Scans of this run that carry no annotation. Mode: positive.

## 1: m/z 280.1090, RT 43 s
[60.0808, 4] / [72.0862, 13] / [84.0802, 11] / [84.0892, 4] / [97.0303, 14] / [102.0962, 7] / [106.0705, 5] / [112.0393, 12] / [114.0905, 5] / [118.0881, 5] / [127.0367, 8] / [130.0873, 12] / [133.0661, 4] / [134.0594, 40] / [143.0520, 4] / [143.0597, 11] / [148.0813, 6] / [150.0939, 18] / [151.0966, 6] / [154.0876, 5] / [156.0997, 6] / [166.1246, 5] / [176.0731, 7] / [180.0991, 4] / [196.0924, 7] / [196.1105, 6] / [198.1107, 31] / [198.1196, 17] / [201.0432, 8] / [201.0519, 8] / [202.0530, 19] / [216.1225, 100] / [217.1347, 8] / [235.1450, 38] / [244.1083, 5] / [244.1183, 15]

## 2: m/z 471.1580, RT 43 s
[81.0352, 8] / [85.0826, 4] / [126.0571, 4] / [131.0834, 3] / [134.0603, 4] / [144.0630, 11] / [153.0592, 3] / [171.1103, 3] / [177.0925, 3] / [177.1003, 4] / [186.0508, 3] / [192.0699, 7] / [194.0480, 3] / [196.0595, 3] / [197.1023, 4] / [200.0992, 4] / [209.0321, 3] / [210.0789, 7] / [211.1305, 5] / [213.0841, 10] / [213.0954, 3] / [255.1001, 100] / [256.1007, 6] / [279.1186, 3] / [284.1428, 3] / [285.1080, 31] / [286.1162, 3] / [303.1145, 15] / [303.1282, 11] / [304.1180, 6] / [314.1397, 3] / [321.1346, 21] / [322.1431, 5] / [388.0502, 3] / [417.1485, 6] / [417.1746, 4]

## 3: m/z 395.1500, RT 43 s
[72.0463, 13] / [74.0620, 10] / [101.0699, 23] / [116.0802, 20] / [118.0517, 35] / [128.0377, 9] / [129.0658, 14] / [129.0726, 9] / [130.0525, 18] / [136.0806, 8] / [152.0697, 10] / [156.0780, 14] / [157.0998, 25] / [162.0875, 100] / [163.0884, 11] / [170.0775, 8] / [170.0889, 12] / [180.0661, 10] / [190.0748, 9] / [201.0984, 12] / [202.0282, 10] / [202.1160, 23] / [202.1256, 36] / [204.0813, 9] / [209.1354, 21] / [224.9563, 10] / [227.1488, 17] / [244.1538, 25] / [245.1588, 50] / [246.1115, 27] / [246.1454, 28] / [263.1307, 9] / [316.1847, 9] / [338.1089, 10] / [377.1948, 17] / [377.2224, 13]

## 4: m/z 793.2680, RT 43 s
[122.0584, 7] / [133.0612, 8] / [134.0684, 3] / [147.0777, 6] / [165.0691, 2] / [167.0793, 3] / [194.0422, 4] / [211.0715, 100] / [212.0731, 11] / [229.0852, 47] / [230.0858, 7] / [241.1277, 3] / [247.0926, 82] / [247.1051, 27] / [248.0942, 7] / [248.1053, 4] / [265.1033, 24] / [266.1182, 4] / [333.8279, 6] / [344.1224, 2] / [361.1345, 10] / [362.1372, 6] / [379.1286, 20] / [397.1488, 17] / [511.1789, 9] / [511.2049, 5] / [512.1549, 3] / [607.1860, 4] / [643.2001, 2] / [643.2275, 9] / [745.8263, 6] / [757.2462, 7] / [775.2520, 13] / [775.2815, 11] / [776.2482, 4] / [793.2748, 25]

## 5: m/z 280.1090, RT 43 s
[72.0782, 5] / [72.0820, 7] / [84.0817, 21] / [86.0947, 5] / [87.0324, 5] / [97.0302, 10] / [102.0897, 9] / [107.0497, 7] / [118.0893, 6] / [122.0982, 5] / [127.0437, 6] / [130.0884, 15] / [133.0628, 7] / [134.0613, 75] / [143.0624, 11] / [150.0916, 24] / [150.1024, 5] / [154.0894, 9] / [161.0695, 14] / [176.0711, 10] / [176.0782, 6] / [192.1053, 5] / [196.0958, 8] / [196.1061, 5] / [198.1122, 28] / [201.0451, 9] / [202.0490, 41] / [202.0585, 9] / [216.1236, 100] / [217.1286, 7] / [235.1447, 86] / [244.1172, 19] / [245.1248, 7] / [252.2102, 5] / [262.1300, 5] / [280.1066, 8]

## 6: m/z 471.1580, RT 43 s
[68.0524, 5] / [111.0618, 6] / [144.0701, 30] / [147.0818, 5] / [172.0132, 7] / [178.0641, 5] / [178.0920, 4] / [180.1153, 5] / [181.0958, 5] / [184.0384, 5] / [192.0670, 7] / [196.0685, 16] / [216.0895, 5] / [226.0783, 7] / [241.1236, 5] / [248.0842, 5] / [255.0990, 100] / [256.1031, 15] / [261.1357, 10] / [270.1241, 5] / [276.0782, 6] / [282.0323, 5] / [285.1070, 44] / [287.1441, 5] / [297.0241, 6] / [298.1179, 5] / [299.0367, 5] / [303.1172, 29] / [303.1283, 9] / [310.1422, 6] / [321.1309, 15] / [341.1212, 7] / [357.1389, 7] / [371.1028, 12] / [377.1549, 8] / [436.1698, 8]

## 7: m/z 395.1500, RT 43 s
[81.0349, 8] / [118.0562, 18] / [120.0633, 10] / [130.0504, 9] / [132.0479, 7] / [136.0818, 9] / [137.0788, 12] / [145.0483, 9] / [148.1250, 8] / [150.0932, 7] / [157.0968, 21] / [162.0805, 9] / [162.0865, 26] / [162.0939, 21] / [199.1521, 7] / [202.1180, 16] / [203.1271, 7] / [218.0985, 7] / [224.0663, 8] / [237.1295, 7] / [244.1528, 22] / [244.1636, 25] / [245.1604, 100] / [246.1104, 10] / [246.1387, 14] / [246.1713, 9] / [247.1229, 14] / [250.1112, 14] / [263.1426, 8] / [263.1639, 9] / [264.1372, 7] / [293.1966, 7] / [306.1129, 8] / [332.1845, 14] / [336.1405, 7] / [359.1381, 9]

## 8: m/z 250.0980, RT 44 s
[72.0845, 4] / [84.0496, 2] / [84.0781, 6] / [84.0868, 13] / [86.0976, 6] / [87.0313, 8] / [94.0636, 2] / [96.0817, 3] / [97.0274, 3] / [108.0803, 4] / [108.0854, 2] / [113.0500, 2] / [114.0555, 2] / [114.0865, 3] / [114.0942, 11] / [126.0938, 8] / [131.0577, 23] / [132.0643, 2] / [140.0782, 3] / [140.1069, 3] / [150.0941, 5] / [168.1029, 42] / [168.1113, 9] / [169.1091, 2] / [186.1138, 100] / [187.1205, 9] / [196.0959, 2] / [204.1228, 3] / [214.1048, 3] / [214.1129, 9]

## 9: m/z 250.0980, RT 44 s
[69.0325, 3] / [72.0796, 7] / [72.0848, 3] / [80.0501, 3] / [84.0806, 17] / [84.0887, 6] / [85.0329, 3] / [86.0978, 7] / [87.0317, 9] / [87.0379, 8] / [96.0798, 2] / [101.0278, 3] / [105.0692, 4] / [108.0461, 2] / [108.0790, 4] / [114.0547, 3] / [114.0886, 5] / [114.0939, 10] / [115.0418, 3] / [115.0964, 3] / [116.1152, 4] / [126.0531, 2] / [126.0631, 3] / [126.0947, 4] / [130.0834, 3] / [131.0589, 20] / [132.0757, 3] / [140.1080, 5] / [142.0908, 2] / [150.0891, 3] / [168.1024, 25] / [186.1116, 100] / [187.1161, 10] / [196.0949, 3] / [205.1383, 2] / [214.1090, 6]

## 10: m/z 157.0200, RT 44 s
[63.0014, 3] / [68.9971, 5] / [70.0557, 3] / [71.0114, 4] / [72.0456, 3] / [81.0414, 6] / [83.0126, 10] / [83.0485, 3] / [85.0309, 4] / [96.0821, 3] / [96.0888, 3] / [97.0613, 3] / [97.9583, 4] / [99.0090, 4] / [107.0126, 5] / [109.0289, 3] / [110.0946, 3] / [111.0443, 100] / [111.0540, 14] / [111.0889, 5] / [111.0944, 3] / [112.0547, 3] / [113.0209, 3] / [121.9916, 3] / [126.9661, 3] / [127.1442, 5] / [128.0597, 3] / [128.0709, 7] / [129.0670, 4] / [143.0770, 4]

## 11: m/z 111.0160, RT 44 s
[66.0294, 5] / [66.0369, 6] / [68.0117, 7] / [68.9928, 7] / [69.0445, 6] / [75.0154, 11] / [76.0231, 8] / [82.0522, 5] / [82.0587, 6] / [93.0422, 5] / [93.0477, 11] / [94.0297, 100] / [109.0236, 7] / [109.0502, 5]

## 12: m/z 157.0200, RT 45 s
[53.0089, 3] / [57.0332, 3] / [70.0618, 6] / [70.0692, 11] / [81.0456, 10] / [83.0127, 14] / [83.0486, 8] / [83.0815, 3] / [85.0787, 3] / [86.0357, 8] / [93.0339, 8] / [94.0348, 3] / [94.0652, 3] / [95.0235, 3] / [98.0994, 6] / [99.0074, 9] / [103.0557, 3] / [109.0309, 5] / [110.0360, 3] / [110.0724, 5] / [111.0437, 100] / [111.0523, 15] / [112.0478, 6] / [112.0566, 5] / [112.0844, 12] / [112.0925, 3] / [112.1016, 3] / [116.9817, 11] / [121.0046, 3] / [130.0648, 4]

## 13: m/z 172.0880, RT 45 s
[68.0504, 5] / [70.0645, 100] / [70.0714, 16] / [71.0706, 3] / [71.0744, 3] / [86.0620, 3] / [95.0545, 2] / [96.0811, 4] / [111.0548, 4] / [112.0370, 3] / [112.0857, 13] / [113.0730, 3] / [114.0890, 3] / [126.0971, 2] / [144.0399, 2]

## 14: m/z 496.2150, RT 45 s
[96.0530, 4] / [97.0304, 8] / [115.0400, 13] / [127.0406, 4] / [130.0869, 4] / [143.0872, 3] / [157.0441, 2] / [172.0447, 3] / [193.0869, 2] / [214.1445, 95] / [215.1487, 9] / [230.1456, 4] / [232.1462, 12] / [232.1571, 30] / [246.0841, 2] / [246.1071, 3] / [260.0516, 3] / [272.1604, 3] / [274.9510, 2] / [275.0111, 2] / [275.1324, 2] / [276.0733, 3] / [280.1672, 3] / [283.0291, 2] / [304.9435, 5] / [308.1208, 2] / [321.1442, 3] / [340.1287, 3] / [346.1885, 5] / [347.2005, 4] / [364.1949, 3] / [365.2170, 3] / [397.2491, 3] / [441.8176, 3] / [478.2321, 100] / [479.2386, 10]

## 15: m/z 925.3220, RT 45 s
[167.0812, 6] / [194.0520, 9] / [205.0849, 7] / [211.0743, 98] / [212.0817, 8] / [229.0819, 60] / [230.0824, 7] / [247.0940, 100] / [248.0931, 6] / [265.1003, 25] / [326.1159, 3] / [361.1227, 6] / [361.1446, 8] / [379.1422, 15] / [380.1437, 9] / [380.1644, 8] / [397.1381, 24] / [400.1975, 4] / [511.1717, 22] / [512.1826, 4] / [529.1882, 19] / [551.0886, 4] / [643.2033, 9] / [643.2239, 14] / [654.6105, 5] / [740.2434, 4] / [771.0192, 4] / [775.2708, 14] / [791.7054, 5] / [793.2995, 4] / [889.2765, 13] / [890.3051, 6] / [907.2691, 4] / [907.3156, 46] / [908.3627, 8] / [925.3186, 65]

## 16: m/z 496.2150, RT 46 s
[73.0302, 2] / [97.0268, 2] / [109.9906, 3] / [115.0386, 9] / [130.0575, 8] / [132.0667, 2] / [132.0740, 9] / [133.0500, 10] / [158.0926, 2] / [172.1341, 5] / [178.1227, 4] / [188.0530, 3] / [214.1460, 100] / [215.1514, 16] / [232.1546, 34] / [232.1756, 6] / [263.1422, 2] / [275.9161, 3] / [276.1124, 2] / [285.1572, 3] / [287.0040, 4] / [306.9850, 2] / [317.0692, 4] / [319.0233, 2] / [346.1709, 4] / [346.1881, 4] / [360.1280, 3] / [364.2001, 4] / [377.1711, 4] / [412.3792, 4] / [432.9357, 3] / [460.1410, 2] / [478.2263, 63] / [478.2444, 20] / [478.2605, 4] / [479.2371, 17]

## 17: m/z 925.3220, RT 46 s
[211.0730, 100] / [212.0735, 13] / [229.0796, 24] / [229.0912, 24] / [247.0928, 46] / [265.0963, 24] / [265.1057, 20] / [265.1215, 5] / [280.1333, 4] / [312.8167, 4] / [361.1286, 9] / [362.1284, 7] / [379.1314, 25] / [379.1487, 10] / [380.1365, 5] / [397.1360, 6] / [397.1539, 21] / [511.1848, 31] / [512.1760, 10] / [529.2057, 18] / [607.2385, 7] / [661.2338, 11] / [662.2387, 7] / [675.1100, 7] / [739.5495, 6] / [776.2658, 8] / [820.2045, 4] / [871.2692, 7] / [880.0176, 4] / [889.2887, 8] / [889.3282, 6] / [891.2842, 10] / [907.3154, 20] / [908.2833, 8] / [908.3225, 15] / [925.3196, 65]

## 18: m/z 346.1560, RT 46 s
[110.9777, 3] / [126.0196, 2] / [129.9666, 3] / [130.0545, 3] / [130.9969, 2] / [132.0658, 15] / [138.1016, 2] / [144.0220, 13] / [148.0244, 2] / [152.0479, 3] / [155.1193, 2] / [157.0945, 2] / [162.0314, 3] / [167.9924, 4] / [172.0221, 3] / [180.0228, 3] / [183.0180, 3] / [190.0229, 2] / [196.1309, 4] / [199.0798, 3] / [199.1196, 3] / [202.0645, 5] / [214.1442, 100] / [214.1534, 29] / [215.1474, 13] / [228.0858, 2] / [240.0421, 2] / [266.1169, 3] / [282.0621, 3] / [283.0672, 4] / [303.1852, 3]

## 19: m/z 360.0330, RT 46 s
[70.0652, 19] / [71.0557, 10] / [91.0574, 22] / [104.0952, 10] / [110.9690, 13] / [110.9780, 42] / [123.0832, 10] / [130.0503, 18] / [134.9844, 15] / [140.0008, 29] / [147.1281, 19] / [154.0888, 10] / [154.9698, 90] / [155.0599, 19] / [155.9733, 14] / [163.0680, 12] / [167.9921, 100] / [168.0012, 76] / [177.1077, 16] / [181.0686, 21] / [185.9740, 12] / [187.0282, 50] / [215.0480, 17] / [216.1267, 13] / [223.0719, 12] / [224.0783, 12] / [225.0297, 11] / [228.1379, 12] / [231.0253, 13] / [242.0921, 12] / [242.1544, 35] / [251.0324, 20] / [260.1588, 26] / [270.0741, 11] / [343.1575, 10] / [343.1971, 16]

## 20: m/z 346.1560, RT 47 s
[72.0442, 3] / [73.0301, 3] / [96.0824, 2] / [97.0278, 2] / [112.1109, 3] / [116.0805, 2] / [118.0841, 5] / [132.0569, 3] / [132.0665, 8] / [144.0241, 11] / [154.0995, 4] / [154.9630, 3] / [155.0313, 3] / [168.1063, 2] / [171.0380, 2] / [177.1015, 3] / [195.1203, 2] / [196.1213, 3] / [196.1351, 6] / [202.0695, 2] / [214.1448, 100] / [215.1486, 13] / [240.9478, 2] / [246.0215, 3] / [292.0780, 2] / [300.0643, 2] / [301.1361, 2] / [304.1262, 3]

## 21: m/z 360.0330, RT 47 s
[96.0480, 18] / [108.0537, 11] / [110.9773, 37] / [114.0544, 21] / [115.0023, 10] / [115.0114, 12] / [133.0707, 12] / [136.0957, 10] / [137.0836, 14] / [138.0936, 9] / [140.0071, 13] / [144.1001, 12] / [154.9579, 15] / [154.9698, 30] / [155.9694, 10] / [157.0879, 10] / [167.9978, 100] / [170.0135, 10] / [177.1003, 22] / [184.1084, 14] / [186.0132, 41] / [187.0336, 33] / [187.1070, 9] / [205.0329, 17] / [206.1315, 16] / [213.0087, 10] / [213.0171, 14] / [218.0844, 12] / [223.0716, 11] / [225.0755, 19] / [241.0131, 12] / [251.0326, 22] / [283.0999, 11] / [284.0072, 13] / [284.1639, 9] / [314.1827, 10]

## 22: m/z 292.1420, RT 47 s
[76.0495, 6] / [76.0534, 6] / [84.0451, 8] / [85.0405, 10] / [96.0550, 7] / [98.9728, 6] / [100.1158, 9] / [112.0470, 20] / [112.1131, 100] / [113.1127, 8] / [116.0787, 9] / [120.9595, 16] / [121.9795, 6] / [124.0749, 6] / [126.0552, 6] / [130.0513, 18] / [137.1134, 9] / [145.0100, 6] / [153.0526, 6] / [153.0665, 6] / [159.0580, 11] / [173.0783, 14] / [177.0999, 6] / [178.0717, 24] / [193.0847, 10] / [196.0968, 7] / [201.0514, 11] / [209.1066, 11] / [212.0648, 9] / [222.1013, 6] / [230.0820, 8] / [230.1251, 7] / [257.1281, 8] / [261.1539, 6] / [263.1888, 8] / [275.1760, 10]

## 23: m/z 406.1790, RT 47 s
[85.0301, 7] / [100.0176, 4] / [100.1108, 3] / [110.9762, 3] / [112.1172, 3] / [122.0835, 3] / [151.0929, 3] / [154.0933, 6] / [154.0993, 3] / [171.0462, 3] / [171.0585, 5] / [172.0758, 3] / [175.0345, 4] / [176.0826, 3] / [186.1210, 5] / [188.0831, 3] / [199.1080, 3] / [214.0126, 3] / [215.0403, 3] / [218.0619, 6] / [226.1427, 5] / [230.0427, 11] / [244.1554, 100] / [257.1193, 4] / [257.1303, 4] / [260.1165, 5] / [272.1768, 3] / [273.9738, 4] / [275.1400, 3] / [284.0116, 6] / [288.1199, 3] / [325.0622, 3] / [343.1318, 6] / [347.1574, 3] / [371.1836, 3] / [390.0264, 15]

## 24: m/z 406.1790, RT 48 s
[97.0186, 8] / [99.0462, 12] / [108.0452, 8] / [116.1089, 6] / [128.0744, 7] / [144.0663, 15] / [153.9947, 5] / [154.9718, 5] / [157.0648, 6] / [162.0718, 5] / [162.0849, 6] / [172.1126, 8] / [179.0750, 6] / [180.0087, 5] / [187.0065, 8] / [200.0986, 5] / [201.0088, 5] / [207.1177, 5] / [210.1616, 6] / [217.0777, 5] / [218.9973, 5] / [226.1376, 8] / [231.0164, 27] / [231.0273, 7] / [231.0477, 7] / [232.8837, 9] / [244.1533, 100] / [245.1560, 33] / [247.0081, 6] / [261.1212, 6] / [262.9973, 5] / [273.1633, 5] / [275.0727, 5] / [286.1411, 5] / [319.9513, 8] / [347.1665, 9]

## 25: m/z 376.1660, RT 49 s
[68.0454, 6] / [98.0954, 10] / [99.0691, 32] / [110.9802, 6] / [114.0619, 7] / [116.0747, 9] / [117.0804, 13] / [125.0754, 7] / [126.9492, 6] / [128.9906, 7] / [132.0755, 8] / [133.0589, 6] / [136.0876, 13] / [149.0293, 10] / [152.0872, 8] / [177.0943, 8] / [179.0812, 7] / [183.1154, 11] / [184.1091, 6] / [184.9935, 7] / [187.1070, 8] / [188.9578, 6] / [208.0972, 6] / [212.9526, 7] / [215.1209, 8] / [226.0691, 9] / [228.1539, 6] / [229.0360, 8] / [244.1566, 100] / [260.0268, 6] / [264.0897, 7] / [294.0671, 8] / [297.0949, 7] / [317.1708, 7] / [348.0903, 8] / [358.1524, 6]

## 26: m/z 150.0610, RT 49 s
[77.0384, 16] / [77.0480, 11] / [80.0511, 9] / [82.0280, 5] / [91.0464, 6] / [91.0554, 37] / [92.0502, 4] / [92.0576, 8] / [93.0629, 4] / [93.0702, 12] / [95.0465, 4] / [96.0851, 4] / [103.0543, 8] / [105.0376, 4] / [105.0714, 11] / [106.0686, 4] / [107.0738, 8] / [108.0505, 5] / [117.0555, 5] / [118.0724, 4] / [120.0815, 100] / [122.0655, 6] / [133.0388, 4] / [135.1041, 4] / [138.0912, 5]

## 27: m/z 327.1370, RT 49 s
[98.0636, 14] / [100.9588, 12] / [102.0582, 7] / [107.0558, 12] / [112.0777, 9] / [112.0839, 19] / [120.0842, 8] / [126.9459, 8] / [130.0473, 11] / [136.0768, 12] / [138.0655, 24] / [150.0665, 21] / [152.0821, 17] / [153.0926, 9] / [155.9711, 8] / [165.0894, 100] / [166.0965, 29] / [166.1105, 9] / [169.0533, 10] / [170.0728, 8] / [180.1138, 28] / [180.1227, 12] / [181.1181, 12] / [181.1311, 15] / [191.0362, 8] / [191.1075, 21] / [194.0942, 16] / [194.1028, 12] / [198.1147, 11] / [209.1152, 27] / [226.1162, 44] / [226.1277, 22] / [245.1054, 9] / [264.1285, 8] / [271.1452, 10] / [311.1680, 8]

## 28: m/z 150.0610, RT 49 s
[65.0406, 6] / [72.9401, 5] / [77.0299, 4] / [77.0359, 8] / [77.0437, 14] / [79.0577, 11] / [80.0501, 8] / [80.0543, 4] / [82.0664, 5] / [91.0505, 29] / [91.0571, 33] / [92.0516, 5] / [93.0705, 15] / [94.0388, 4] / [94.0732, 13] / [96.0792, 6] / [103.0516, 4] / [104.0509, 4] / [105.0600, 5] / [106.0634, 5] / [106.0748, 8] / [107.0488, 4] / [107.0749, 8] / [108.0469, 6] / [118.0523, 5] / [120.0804, 100] / [121.0263, 4] / [121.0843, 9] / [122.0654, 4] / [123.0590, 4] / [133.0862, 15] / [134.0791, 4] / [135.0804, 5] / [135.1045, 4]

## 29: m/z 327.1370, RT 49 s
[72.0457, 10] / [95.0619, 9] / [102.0637, 11] / [105.0378, 9] / [108.0967, 10] / [111.0614, 15] / [112.0736, 25] / [112.0802, 20] / [112.1062, 14] / [120.0730, 26] / [150.0589, 15] / [150.0715, 19] / [152.0820, 27] / [152.1073, 20] / [152.1188, 12] / [155.0743, 14] / [161.0662, 11] / [164.0760, 19] / [165.0873, 100] / [165.1012, 27] / [166.0906, 15] / [166.0970, 52] / [172.0990, 14] / [173.0900, 17] / [180.1179, 14] / [181.1219, 19] / [196.1055, 13] / [197.0004, 15] / [208.1121, 19] / [209.1168, 49] / [226.1210, 91] / [236.0448, 11] / [264.1295, 12] / [271.1280, 9] / [272.1482, 10] / [282.1398, 10]

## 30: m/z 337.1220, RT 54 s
[98.9714, 6] / [110.0733, 14] / [114.0579, 8] / [121.0725, 7] / [128.0341, 8] / [129.0933, 14] / [134.0574, 7] / [138.0949, 11] / [146.0336, 9] / [146.0708, 7] / [149.0273, 11] / [149.0578, 11] / [152.0665, 12] / [162.0608, 8] / [162.0709, 10] / [164.0711, 100] / [165.0772, 8] / [175.1089, 14] / [185.0783, 11] / [191.0045, 10] / [196.0801, 9] / [206.0912, 11] / [206.1004, 18] / [207.0768, 27] / [207.0941, 11] / [221.0929, 13] / [227.0804, 8] / [228.0711, 7] / [235.0635, 8] / [235.0912, 14] / [242.0660, 7] / [251.0090, 13] / [265.1637, 13] / [275.1455, 11] / [276.1133, 17] / [296.0019, 12]

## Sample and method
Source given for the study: cover crops
Preparation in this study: Root exudates analyzed by UPLC coupled to Xevo G2-XS Q-TOF mass spectrometer in fast DDA mode.
Sample: material: root exudate
Study: CoverCrop RootExudates LCMS/MS DDA
